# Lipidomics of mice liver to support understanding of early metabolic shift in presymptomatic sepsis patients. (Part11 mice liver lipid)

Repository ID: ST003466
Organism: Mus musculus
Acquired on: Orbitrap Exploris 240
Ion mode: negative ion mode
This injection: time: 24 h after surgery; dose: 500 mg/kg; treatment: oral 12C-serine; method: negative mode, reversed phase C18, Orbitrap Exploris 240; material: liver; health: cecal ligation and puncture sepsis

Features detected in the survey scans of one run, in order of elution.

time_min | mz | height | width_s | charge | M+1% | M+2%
5.90 | 836.545 | 2.3e5 | 7 | 1 | 52 | 13
5.93 | 909.549 | 1.0e5 | 5 | - | - | -
5.93 | 914.524 | 8.7e4 | 7 | 1 | 89 | -
5.93 | 868.004 | 8.0e4 | 5 | - | - | -
5.93 | 939.160 | 7.1e4 | 5 | - | - | -
5.94 | 806.135 | 2.6e5 | 6 | 1 | 71 | 52
5.94 | 852.506 | 2.0e5 | 7 | 1 | 61 | -
5.94 | 1060.460 | 1.2e5 | 7 | - | - | -
5.94 | 495.244 | 7.5e4 | 14 | - | - | -
5.94 | 1016.468 | 6.5e4 | 8 | - | - | -
5.94 | 889.063 | 6.4e4 | 5 | 1 | 88 | -
5.94 | 348.984 | 6.1e4 | 14 | - | - | -
5.95 | 936.519 | 3.3e5 | 8 | 1 | 51 | -
5.95 | 858.502 | 1.8e5 | 7 | - | - | -
5.95 | 817.534 | 1.8e5 | 7 | 1 | 31 | -
5.95 | 878.033 | 1.6e5 | 6 | 1 | 64 | 85
5.95 | 1128.448 | 1.3e5 | 7 | 1 | 40 | -
5.95 | 920.477 | 1.2e5 | 7 | 1 | 60 | -
5.95 | 936.459 | 8.3e4 | 5 | 1 | 68 | -
5.95 | 274.960 | 8.3e4 | 15 | - | - | -
5.95 | 926.490 | 7.7e4 | 7 | - | - | -
5.95 | 222.028 | 7.1e4 | 12 | - | - | -
5.95 | 1082.451 | 6.9e4 | 9 | 1 | 69 | -
5.95 | 1072.429 | 6.5e4 | 6 | - | - | -
5.95 | 1015.472 | 6.3e4 | 5 | - | - | -
5.95 | 566.283 | 6.1e4 | 12 | - | - | -
5.96 | 998.489 | 3.6e5 | 7 | 1 | 52 | 20
5.96 | 790.516 | 3.5e5 | 7 | 1 | 46 | 41
5.96 | 1066.477 | 1.7e5 | 8 | 1 | 59 | 31
5.96 | 988.463 | 1.0e5 | 7 | - | - | -
5.96 | 870.001 | 8.1e4 | 6 | 1 | 81 | 49
5.96 | 962.519 | 7.7e4 | 7 | - | - | -
5.96 | 1056.452 | 7.1e4 | 6 | - | - | -
5.96 | 1134.465 | 6.7e4 | 10 | 1 | 53 | -
5.96 | 1196.435 | 6.6e4 | 10 | 1 | 58 | -
5.97 | 204.974 | 2.3e5 | 36 | - | - | -
5.97 | 254.956 | 1.8e5 | 34 | - | - | -
5.97 | 1004.507 | 1.1e5 | 8 | 1 | 79 | -
5.97 | 208.977 | 1.0e5 | 17 | - | - | -
5.97 | 885.519 | 8.0e4 | 4 | - | - | -
5.97 | 952.491 | 7.3e4 | 7 | 1 | 80 | -
5.97 | 802.121 | 7.1e4 | 7 | - | - | -
5.97 | 1061.465 | 6.8e4 | 10 | 1 | 60 | -
5.99 | 608.330 | 9.7e4 | 16 | 1 | 31 | -
6.00 | 252.997 | 2.5e5 | 16 | - | - | -
6.01 | 313.054 | 9.5e4 | 17 | - | - | -
6.01 | 342.051 | 8.0e4 | 44 | - | - | -
6.01 | 222.985 | 6.6e4 | 16 | - | - | -
6.03 | 229.874 | 1.3e5 | 8 | - | - | -
6.03 | 762.504 | 1.2e5 | 16 | 1 | 41 | -
6.03 | 789.517 | 9.9e4 | 7 | - | - | -
6.03 | 263.889 | 9.5e4 | 38 | - | - | -
6.03 | 318.023 | 6.1e4 | 12 | - | - | -
6.04 | 221.842 | 3.5e5 | 79 | - | - | -
6.04 | 1048.504 | 1.7e5 | 8 | 1 | 65 | -
6.04 | 261.892 | 1.5e5 | 26 | - | - | -
6.04 | 491.359 | 1.1e5 | 17 | - | - | -
6.04 | 504.135 | 1.0e5 | 14 | - | - | -
6.04 | 1046.423 | 8.1e4 | 8 | - | - | -
6.04 | 1052.438 | 6.9e4 | 7 | - | - | -
6.04 | 271.921 | 6.2e4 | 11 | - | - | -
6.05 | 207.976 | 2.5e5 | 14 | - | - | -
6.05 | 922.482 | 1.8e5 | 7 | - | - | -
6.05 | 602.482 | 1.5e5 | 6 | 1 | 44 | -
6.05 | 986.534 | 1.5e5 | 10 | - | - | -
6.05 | 494.106 | 1.1e5 | 40 | - | - | -
6.05 | 908.516 | 1.1e5 | 7 | - | - | -
6.05 | 1117.495 | 7.4e4 | 5 | - | - | -
6.05 | 467.189 | 7.0e4 | 14 | - | - | -
6.05 | 203.978 | 6.4e4 | 10 | - | - | -
6.05 | 976.504 | 6.0e4 | 5 | - | - | -
6.06 | 980.517 | 2.6e5 | 8 | 1 | 69 | -
6.06 | 916.465 | 2.2e5 | 8 | 1 | 51 | 20
6.06 | 719.148 | 1.9e5 | 5 | 1 | 63 | 62
6.06 | 840.531 | 1.6e5 | 8 | 1 | 75 | -
6.06 | 828.562 | 1.5e5 | 7 | 1 | 49 | -
6.06 | 984.452 | 1.4e5 | 8 | 1 | 61 | -
6.06 | 902.523 | 1.2e5 | 7 | - | - | -
6.06 | 893.534 | 8.8e4 | 10 | - | - | -
6.06 | 900.575 | 8.7e4 | 10 | 1 | 63 | -
6.06 | 258.952 | 7.0e4 | 14 | - | - | -
6.06 | 970.487 | 6.7e4 | 8 | - | - | -
6.06 | 347.020 | 6.5e4 | 12 | - | - | -
6.06 | 844.466 | 6.5e4 | 6 | - | - | -
6.06 | 867.550 | 6.3e4 | 6 | - | - | -
6.07 | 845.146 | 3.6e5 | 6 | 1 | 71 | 63
6.07 | 611.132 | 3.2e5 | 6 | 1 | 53 | 40
6.07 | 746.168 | 2.2e5 | 5 | 1 | 57 | 56
6.07 | 465.247 | 1.4e5 | 6 | - | - | -
6.07 | 954.502 | 1.2e5 | 7 | - | - | -
6.07 | 1022.489 | 9.8e4 | 3 | - | - | -
6.07 | 594.123 | 9.2e4 | 4 | - | - | -
6.07 | 723.147 | 8.1e4 | 2 | - | - | -
6.08 | 249.978 | 3.0e5 | 3 | - | - | -
6.08 | 215.868 | 2.7e5 | 7 | - | - | -
6.08 | 864.071 | 1.3e5 | 4 | - | - | -
6.08 | 856.040 | 9.7e4 | 3 | - | - | -
6.08 | 934.521 | 8.8e4 | 8 | - | - | -
6.08 | 225.002 | 6.1e4 | 15 | - | - | -
6.08 | 814.515 | 6.0e4 | 5 | - | - | -
6.09 | 892.531 | 2.0e5 | 7 | - | - | -
6.09 | 203.082 | 1.5e5 | 7 | - | - | -
6.09 | 820.512 | 1.3e5 | 6 | 1 | 53 | -
6.09 | 987.538 | 9.2e4 | 10 | - | - | -
6.09 | 227.494 | 7.8e4 | 8 | - | - | -
6.09 | 982.517 | 7.2e4 | 12 | - | - | -
6.09 | 909.522 | 7.1e4 | 7 | - | - | -
6.10 | 866.449 | 1.4e5 | 7 | - | - | -
6.10 | 1020.083 | 1.0e5 | 8 | - | - | -
6.10 | 800.495 | 8.3e4 | 7 | - | - | -
6.10 | 842.532 | 7.8e4 | 8 | - | - | -
6.10 | 1027.114 | 6.5e4 | 8 | - | - | -
6.10 | 964.109 | 6.2e4 | 7 | - | - | -
6.11 | 1016.087 | 2.4e5 | 7 | - | - | -
6.11 | 297.047 | 2.0e5 | 7 | - | - | -
6.11 | 1004.093 | 1.8e5 | 7 | 1 | 81 | -
6.11 | 203.074 | 1.6e5 | 8 | - | - | -
6.11 | 387.097 | 1.5e5 | 7 | 1 | 32 | -
6.11 | 862.558 | 1.4e5 | 10 | 1 | 55 | -
6.11 | 201.071 | 1.2e5 | 8 | - | - | -
6.11 | 1002.091 | 1.1e5 | 8 | - | - | -
6.11 | 934.437 | 1.0e5 | 8 | 1 | 65 | -
6.11 | 1001.094 | 7.6e4 | 7 | - | - | -
6.12 | 921.180 | 3.3e5 | 7 | 1 | 74 | 49
6.12 | 903.212 | 3.1e5 | 6 | 1 | 58 | 59
6.12 | 971.100 | 3.0e5 | 8 | 1 | 57 | 33
6.12 | 992.186 | 2.9e5 | 7 | 1 | 59 | 28
6.12 | 804.480 | 2.8e5 | 6 | 1 | 52 | -
6.12 | 989.207 | 1.6e5 | 7 | 1 | 91 | -
6.12 | 1039.207 | 1.1e5 | 7 | 1 | 63 | 72
6.12 | 1028.112 | 1.1e5 | 6 | - | - | -
6.12 | 931.134 | 8.1e4 | 5 | - | - | -
6.12 | 911.193 | 7.3e4 | 8 | - | - | -
6.12 | 592.837 | 7.3e4 | 10 | - | - | -
6.12 | 939.151 | 6.7e4 | 6 | 1 | 72 | -
6.12 | 368.889 | 6.5e4 | 12 | - | - | -
6.12 | 524.850 | 6.3e4 | 14 | - | - | -
6.13 | 203.087 | 3.0e5 | 10 | - | - | -
6.13 | 224.027 | 2.8e5 | 5 | - | - | -
6.13 | 991.189 | 2.7e5 | 7 | - | - | -
6.13 | 225.025 | 2.4e5 | 5 | - | - | -
6.13 | 1018.083 | 2.4e5 | 8 | 1 | 60 | -
6.13 | 919.183 | 2.3e5 | 7 | 1 | 80 | -
6.13 | 963.192 | 1.4e5 | 5 | 1 | 85 | 79
6.13 | 1003.091 | 1.2e5 | 8 | - | - | -
6.13 | 927.520 | 1.1e5 | 5 | - | - | -
6.13 | 1103.140 | 1.0e5 | 5 | 1 | 92 | 94
6.13 | 989.107 | 1.0e5 | 8 | - | - | -
6.13 | 999.096 | 8.2e4 | 7 | - | - | -
6.13 | 913.192 | 7.0e4 | 5 | - | - | -
6.13 | 893.154 | 6.9e4 | 5 | - | - | -
6.13 | 308.936 | 6.3e4 | 3 | - | - | -
6.14 | 1017.085 | 1.8e5 | 7 | - | - | -
6.14 | 996.045 | 1.7e5 | 7 | 1 | 48 | 43
6.14 | 1006.094 | 1.2e5 | 8 | 1 | 90 | -
6.14 | 923.105 | 8.8e4 | 5 | - | - | -
6.14 | 1026.114 | 8.6e4 | 8 | - | - | -
6.14 | 872.468 | 8.5e4 | 7 | - | - | -
6.14 | 922.107 | 7.8e4 | 6 | - | - | -
6.14 | 991.103 | 7.5e4 | 8 | - | - | -
6.14 | 961.229 | 7.3e4 | 5 | - | - | -
6.14 | 644.850 | 7.0e4 | 8 | - | - | -
6.14 | 1066.478 | 6.9e4 | 5 | - | - | -
6.16 | 1015.165 | 2.3e5 | 7 | 1 | 86 | 66
6.16 | 876.575 | 2.2e5 | 7 | 1 | 48 | -
6.16 | 960.149 | 1.6e5 | 6 | 1 | 89 | 74
6.16 | 992.048 | 1.4e5 | 7 | 1 | 79 | -
6.16 | 975.099 | 8.2e4 | 5 | - | - | -
6.16 | 955.079 | 7.8e4 | 8 | - | - | -
6.16 | 954.078 | 7.3e4 | 8 | - | - | -
6.16 | 921.106 | 6.9e4 | 7 | - | - | -
6.17 | 979.077 | 2.3e5 | 8 | 1 | 71 | 104
6.17 | 638.834 | 1.1e5 | 10 | - | - | -
6.17 | 686.476 | 8.7e4 | 7 | - | - | -
6.18 | 994.047 | 2.1e5 | 8 | 1 | 76 | -
6.19 | 828.479 | 7.6e4 | 6 | - | - | -
6.20 | 305.917 | 6.0e4 | 11 | - | - | -
6.25 | 769.148 | 1.2e5 | 4 | 1 | 61 | -
6.25 | 849.122 | 9.6e4 | 6 | - | - | -
6.25 | 356.923 | 6.2e4 | 6 | - | - | -
6.26 | 810.035 | 2.7e5 | 5 | 1 | 50 | 44
6.26 | 771.147 | 1.8e5 | 6 | 1 | 52 | 53
6.26 | 756.175 | 1.1e5 | 6 | - | - | -
6.26 | 753.542 | 1.0e5 | 4 | - | - | -
6.26 | 773.069 | 8.5e4 | 6 | - | - | -
6.26 | 467.189 | 7.0e4 | 8 | - | - | -
6.26 | 743.153 | 7.0e4 | 7 | 1 | 62 | -
6.26 | 362.874 | 6.5e4 | 16 | - | - | -
6.26 | 297.003 | 5.9e4 | 14 | - | - | -
6.28 | 828.095 | 3.3e5 | 5 | - | - | -
6.28 | 829.096 | 3.2e5 | 3 | 1 | 60 | -
6.28 | 808.037 | 2.0e5 | 5 | 1 | 79 | -
6.28 | 225.897 | 1.3e5 | 4 | - | - | -
6.28 | 768.188 | 1.0e5 | 5 | 1 | 68 | 79
6.28 | 239.903 | 8.8e4 | 10 | - | - | -
6.28 | 1222.450 | 8.1e4 | 9 | - | - | -
6.28 | 225.002 | 7.7e4 | 11 | - | - | -
6.28 | 766.540 | 6.1e4 | 7 | - | - | -
6.29 | 611.132 | 2.4e5 | 6 | 1 | 62 | 38
6.29 | 1160.479 | 1.1e5 | 9 | 1 | 57 | -
6.29 | 639.127 | 8.7e4 | 6 | 1 | 55 | -
6.29 | 742.155 | 8.4e4 | 8 | - | - | -
6.29 | 347.020 | 8.2e4 | 10 | - | - | -
6.29 | 1087.480 | 7.7e4 | 9 | - | - | -
6.29 | 300.013 | 6.9e4 | 10 | - | - | -
6.29 | 1076.445 | 6.5e4 | 5 | - | - | -
6.29 | 886.512 | 6.5e4 | 5 | - | - | -
6.30 | 521.082 | 3.3e5 | 6 | 1 | 46 | 32
6.30 | 203.087 | 3.0e5 | 7 | - | - | -
6.30 | 755.175 | 2.0e5 | 5 | - | - | -
6.30 | 910.521 | 1.9e5 | 8 | 1 | 77 | -
6.30 | 946.491 | 1.8e5 | 8 | - | - | -
6.30 | 1014.478 | 1.8e5 | 8 | 1 | 68 | 56
6.30 | 1154.464 | 1.6e5 | 9 | 1 | 63 | -
6.30 | 808.513 | 1.6e5 | 8 | 1 | 55 | -
6.30 | 1030.522 | 1.6e5 | 8 | - | - | -
6.30 | 203.074 | 1.4e5 | 5 | - | - | -
6.30 | 819.533 | 1.2e5 | 6 | - | - | -
6.30 | 988.534 | 1.2e5 | 5 | 1 | 44 | -
6.30 | 222.985 | 1.1e5 | 4 | - | - | -
6.30 | 1040.479 | 1.1e5 | 7 | 1 | 94 | 77
6.30 | 1030.458 | 1.0e5 | 8 | - | - | -
6.30 | 608.330 | 9.6e4 | 22 | 1 | 55 | -
6.30 | 939.522 | 9.1e4 | 6 | - | - | -
6.30 | 222.028 | 8.6e4 | 11 | - | - | -
6.30 | 757.172 | 8.4e4 | 5 | - | - | -
6.30 | 1108.467 | 8.2e4 | 7 | 1 | 84 | -
6.30 | 960.536 | 7.7e4 | 9 | - | - | -
6.30 | 963.480 | 7.7e4 | 5 | - | - | -
6.30 | 212.946 | 7.2e4 | 22 | - | - | -
6.30 | 973.503 | 7.0e4 | 7 | - | - | -
6.30 | 1056.522 | 7.0e4 | 7 | - | - | -
6.30 | 935.126 | 6.9e4 | 13 | - | - | -
6.30 | 318.937 | 6.4e4 | 11 | - | - | -
6.30 | 507.293 | 6.2e4 | 12 | - | - | -
6.31 | 252.997 | 2.8e5 | 15 | - | - | -
6.31 | 1092.492 | 2.6e5 | 8 | 1 | 66 | -
6.31 | 886.558 | 2.0e5 | 6 | - | - | -
6.31 | 978.507 | 1.8e5 | 7 | 1 | 47 | -
6.31 | 893.156 | 1.5e5 | 6 | - | - | -
6.31 | 952.505 | 1.3e5 | 7 | - | - | -
6.31 | 201.071 | 1.2e5 | 6 | - | - | -
6.31 | 968.486 | 9.5e4 | 5 | 1 | 57 | -
6.31 | 1046.495 | 7.8e4 | 5 | - | - | -
6.31 | 1001.493 | 7.4e4 | 5 | - | - | -
6.31 | 853.134 | 5.9e4 | 4 | - | - | -
6.32 | 817.157 | 3.6e5 | 6 | 1 | 79 | 63
6.32 | 878.522 | 3.2e5 | 8 | 1 | 48 | 28
6.32 | 748.491 | 3.1e5 | 6 | 1 | 48 | -
6.32 | 727.108 | 2.1e5 | 5 | 1 | 72 | -
6.32 | 1086.476 | 2.0e5 | 7 | - | - | -
6.32 | 843.549 | 2.0e5 | 9 | 1 | 62 | 23
6.32 | 771.518 | 1.9e5 | 9 | 1 | 56 | -
6.32 | 940.538 | 1.9e5 | 8 | 1 | 70 | 38
6.32 | 812.545 | 1.7e5 | 7 | 1 | 58 | -
6.32 | 894.156 | 1.4e5 | 6 | 1 | 74 | -
6.32 | 1008.526 | 1.0e5 | 7 | 1 | 57 | -
6.32 | 931.148 | 1.0e5 | 5 | 1 | 55 | -
6.32 | 1082.467 | 9.3e4 | 7 | - | - | -
6.32 | 1085.472 | 7.6e4 | 7 | - | - | -
6.32 | 1088.482 | 6.5e4 | 8 | - | - | -
6.32 | 901.503 | 6.0e4 | 4 | - | - | -
6.33 | 1031.529 | 1.1e5 | 7 | - | - | -
6.33 | 962.473 | 1.1e5 | 7 | - | - | -
6.33 | 211.949 | 9.4e4 | 12 | - | - | -
6.33 | 947.497 | 8.8e4 | 9 | - | - | -
6.33 | 974.495 | 6.9e4 | 7 | - | - | -
6.33 | 543.224 | 6.9e4 | 14 | - | - | -
6.33 | 880.155 | 6.4e4 | 3 | - | - | -
6.33 | 460.104 | 6.2e4 | 17 | - | - | -
6.34 | 885.553 | 3.6e5 | 7 | - | - | -
6.34 | 884.517 | 2.3e5 | 8 | - | - | -
6.34 | 933.129 | 1.1e5 | 8 | 1 | 81 | -
6.34 | 257.955 | 7.7e4 | 11 | - | - | -
6.34 | 318.023 | 6.7e4 | 17 | - | - | -
6.34 | 953.509 | 6.0e4 | 8 | - | - | -
6.35 | 565.281 | 1.2e5 | 22 | - | - | -
6.36 | 204.974 | 2.4e5 | 19 | - | - | -
6.36 | 607.328 | 2.2e5 | 22 | - | - | -
6.36 | 494.106 | 8.9e4 | 24 | - | - | -
6.36 | 203.978 | 6.5e4 | 19 | - | - | -
6.37 | 780.479 | 3.5e5 | 8 | 1 | 44 | 11
6.37 | 842.449 | 2.5e5 | 7 | 1 | 45 | 15
6.37 | 512.166 | 1.1e5 | 10 | - | - | -
6.38 | 235.926 | 3.4e5 | 3 | - | - | -
6.38 | 239.949 | 3.3e5 | 3 | - | - | -
6.38 | 205.840 | 3.0e5 | 13 | - | - | -
6.38 | 207.837 | 2.9e5 | 13 | - | - | -
6.38 | 225.897 | 2.8e5 | 3 | - | - | -
6.38 | 229.920 | 2.2e5 | 4 | - | - | -
6.38 | 217.865 | 2.1e5 | 5 | - | - | -
6.38 | 261.892 | 1.9e5 | 12 | - | - | -
6.38 | 229.874 | 1.9e5 | 16 | - | - | -
6.38 | 502.137 | 1.5e5 | 19 | 1 | 31 | 71
6.38 | 231.918 | 1.5e5 | 5 | - | - | -
6.38 | 271.921 | 1.2e5 | 10 | - | - | -
6.38 | 263.889 | 1.1e5 | 17 | - | - | -
6.38 | 209.834 | 1.0e5 | 11 | - | - | -
6.38 | 241.946 | 1.0e5 | 3 | - | - | -
6.38 | 227.894 | 1.0e5 | 3 | - | - | -
6.38 | 313.968 | 9.4e4 | 5 | - | - | -
6.38 | 303.939 | 8.4e4 | 8 | - | - | -
6.38 | 221.889 | 8.2e4 | 4 | - | - | -
6.38 | 223.839 | 7.8e4 | 9 | - | - | -
6.38 | 231.871 | 7.0e4 | 3 | - | - | -
6.38 | 252.927 | 7.0e4 | 3 | - | - | -
6.38 | 361.889 | 6.8e4 | 5 | - | - | -
6.40 | 910.436 | 1.4e5 | 7 | 1 | 50 | -
6.41 | 848.467 | 1.2e5 | 7 | - | - | -
6.41 | 770.450 | 7.7e4 | 6 | - | - | -
6.41 | 978.425 | 6.3e4 | 9 | 1 | 63 | -
6.46 | 733.480 | 8.9e4 | 14 | 1 | 50 | -
6.47 | 860.475 | 7.9e4 | 5 | - | - | -
6.48 | 897.548 | 1.6e5 | 7 | 1 | 51 | -
6.48 | 820.464 | 9.0e4 | 9 | 1 | 79 | -
6.48 | 769.148 | 6.9e4 | 7 | - | - | -
6.48 | 1090.409 | 6.8e4 | 5 | - | - | -
6.48 | 220.814 | 6.3e4 | 11 | - | - | -
6.49 | 892.464 | 2.6e5 | 7 | 1 | 56 | 18
6.49 | 960.452 | 1.9e5 | 7 | 1 | 45 | -
6.49 | 898.481 | 1.8e5 | 8 | 1 | 65 | -
6.49 | 812.521 | 1.5e5 | 8 | 1 | 63 | -
6.49 | 1028.440 | 1.0e5 | 7 | 1 | 50 | -
6.49 | 326.187 | 7.0e4 | 3 | - | - | -
6.49 | 308.935 | 6.2e4 | 11 | - | - | -
6.51 | 876.575 | 2.4e5 | 6 | 1 | 56 | -
6.51 | 773.533 | 2.1e5 | 7 | - | - | -
6.51 | 754.177 | 1.8e5 | 7 | - | - | -
6.51 | 203.082 | 1.7e5 | 7 | - | - | -
6.51 | 804.478 | 1.6e5 | 7 | 1 | 41 | -
6.51 | 212.911 | 8.8e4 | 3 | - | - | -
6.51 | 783.060 | 8.6e4 | 6 | - | - | -
6.51 | 769.189 | 7.2e4 | 5 | - | - | -
6.51 | 662.108 | 6.6e4 | 5 | - | - | -
6.51 | 781.065 | 6.1e4 | 7 | - | - | -
6.52 | 771.145 | 3.4e5 | 5 | 1 | 40 | 79
6.52 | 742.155 | 2.2e5 | 5 | 1 | 65 | 64
6.52 | 878.076 | 2.1e5 | 5 | 1 | 42 | -
6.52 | 868.046 | 1.7e5 | 6 | 1 | 74 | 90
6.52 | 751.161 | 1.6e5 | 5 | - | - | -
6.52 | 688.169 | 1.3e5 | 7 | - | - | -
6.52 | 796.512 | 1.2e5 | 7 | - | - | -
6.52 | 813.192 | 8.6e4 | 4 | 3 | 107 | -
6.52 | 839.563 | 8.5e4 | 7 | - | - | -
6.52 | 278.907 | 8.1e4 | 15 | - | - | -
6.52 | 845.146 | 6.4e4 | 5 | - | - | -
6.53 | 849.123 | 2.9e5 | 5 | 1 | 59 | 49
6.53 | 492.108 | 1.5e5 | 4 | - | - | -
6.53 | 765.516 | 1.4e5 | 6 | - | - | -
6.53 | 847.532 | 1.3e5 | 6 | 1 | 74 | -
6.53 | 843.147 | 1.3e5 | 5 | - | - | -
6.53 | 816.069 | 1.1e5 | 5 | 1 | 66 | -
6.53 | 841.071 | 9.6e4 | 6 | - | - | -
6.53 | 857.055 | 9.1e4 | 7 | - | - | -
6.53 | 866.448 | 8.5e4 | 8 | - | - | -
6.53 | 855.054 | 8.2e4 | 5 | - | - | -
6.53 | 766.095 | 8.0e4 | 5 | - | - | -
6.53 | 770.188 | 7.0e4 | 5 | - | - | -
6.53 | 854.058 | 6.5e4 | 6 | - | - | -
6.54 | 203.087 | 3.4e5 | 7 | - | - | -
6.54 | 521.082 | 2.7e5 | 6 | 1 | 44 | 40
6.54 | 774.504 | 2.3e5 | 6 | 1 | 50 | -
6.54 | 201.071 | 1.5e5 | 7 | - | - | -
6.54 | 842.146 | 1.1e5 | 5 | - | - | -
6.54 | 808.533 | 8.6e4 | 8 | - | - | -
6.54 | 611.132 | 7.5e4 | 4 | - | - | -
6.54 | 555.229 | 7.4e4 | 5 | - | - | -
6.54 | 785.057 | 6.2e4 | 4 | - | - | -
6.54 | 259.816 | 6.1e4 | 12 | - | - | -
6.55 | 203.074 | 1.7e5 | 7 | - | - | -
6.55 | 768.188 | 1.2e5 | 7 | - | - | -
6.55 | 661.109 | 1.1e5 | 6 | - | - | -
6.55 | 880.075 | 9.0e4 | 5 | - | - | -
6.55 | 553.232 | 8.6e4 | 8 | - | - | -
6.55 | 227.493 | 8.2e4 | 4 | - | - | -
6.55 | 368.889 | 7.1e4 | 19 | - | - | -
6.55 | 567.088 | 6.7e4 | 8 | - | - | -
6.55 | 514.893 | 6.3e4 | 8 | - | - | -
6.55 | 663.106 | 6.2e4 | 5 | - | - | -
6.55 | 305.917 | 6.2e4 | 9 | - | - | -
6.56 | 930.502 | 2.1e5 | 7 | 1 | 49 | -
6.56 | 838.560 | 1.9e5 | 6 | - | - | -
6.56 | 998.489 | 1.5e5 | 8 | - | - | -
6.56 | 936.519 | 1.2e5 | 7 | - | - | -
6.56 | 803.553 | 8.4e4 | 7 | - | - | -
6.56 | 689.167 | 7.8e4 | 5 | - | - | -
6.56 | 365.884 | 7.7e4 | 3 | - | - | -
6.56 | 310.870 | 7.1e4 | 22 | - | - | -
6.57 | 868.531 | 3.7e5 | 7 | 1 | 45 | -
6.57 | 790.514 | 1.1e5 | 7 | - | - | -
6.57 | 852.505 | 8.6e4 | 6 | - | - | -
6.57 | 440.909 | 6.4e4 | 14 | - | - | -
6.57 | 348.984 | 6.4e4 | 18 | - | - | -
6.58 | 378.918 | 1.8e5 | 21 | - | - | -
6.58 | 308.907 | 8.9e4 | 91 | - | - | -
6.58 | 430.860 | 7.3e4 | 16 | - | - | -
6.58 | 524.850 | 7.2e4 | 7 | - | - | -
6.58 | 1066.480 | 7.0e4 | 4 | - | - | -
6.59 | 570.846 | 1.7e5 | 18 | - | - | -
6.59 | 576.864 | 1.2e5 | 10 | - | - | -
